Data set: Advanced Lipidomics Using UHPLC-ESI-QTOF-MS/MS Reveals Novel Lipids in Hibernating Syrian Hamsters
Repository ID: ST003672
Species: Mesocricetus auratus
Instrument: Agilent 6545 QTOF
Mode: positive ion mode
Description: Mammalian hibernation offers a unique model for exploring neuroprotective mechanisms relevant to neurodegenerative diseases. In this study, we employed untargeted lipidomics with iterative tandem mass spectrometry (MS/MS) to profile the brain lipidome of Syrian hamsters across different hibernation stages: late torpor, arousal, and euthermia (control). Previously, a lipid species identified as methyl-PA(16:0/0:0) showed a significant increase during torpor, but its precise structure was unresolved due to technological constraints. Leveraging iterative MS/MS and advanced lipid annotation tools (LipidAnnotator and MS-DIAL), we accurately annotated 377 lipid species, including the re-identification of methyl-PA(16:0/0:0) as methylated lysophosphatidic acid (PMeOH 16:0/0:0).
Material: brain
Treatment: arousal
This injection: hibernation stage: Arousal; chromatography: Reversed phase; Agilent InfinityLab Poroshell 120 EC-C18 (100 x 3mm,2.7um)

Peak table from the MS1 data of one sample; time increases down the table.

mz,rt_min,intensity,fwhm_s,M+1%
903.496,6.03,5.2e3,7,56
876.559,6.03,2.8e3,6,49
623.503,6.03,2.5e3,8,-
985.500,6.03,1.1e3,7,-
1091.443,6.03,1.0e3,7,58
101.107,6.04,1.7e3,150,-
812.542,6.04,1.6e3,6,49
817.498,6.04,1.2e3,6,56
562.567,6.04,9.8e2,25,-
795.519,6.04,9.0e2,7,-
945.482,6.04,8.4e2,6,-
566.525,6.06,1.9e3,7,39
845.673,6.06,1.2e3,8,50
384.361,6.06,8.2e2,117,-
143.125,6.06,8.0e2,263,-
641.544,6.06,7.1e2,54,-
549.487,6.08,2.7e3,14,43
804.517,6.08,1.1e3,9,53
517.429,6.08,9.1e2,30,-
743.483,6.08,8.3e2,12,-
764.522,6.09,1.4e3,8,41
178.123,6.09,1.1e3,9,-
707.555,6.09,8.4e2,6,50
774.555,6.09,8.1e2,18,-
389.259,6.11,7.1e2,123,-
804.609,6.13,4.8e3,10,51
798.562,6.13,1.3e3,12,-
843.592,6.13,1.3e3,10,-
1251.837,6.13,7.6e2,5,82
806.535,6.14,1.9e3,11,41
751.582,6.14,1.3e3,8,57
152.107,6.14,9.2e2,74,-
834.625,6.14,7.5e2,15,-
701.559,6.16,6.0e3,8,47
885.548,6.16,5.9e3,7,46
907.530,6.16,5.1e3,8,56
878.569,6.16,2.9e3,7,69
929.511,6.16,2.5e3,7,58
902.574,6.16,1.7e3,7,50
838.558,6.16,1.0e3,8,58
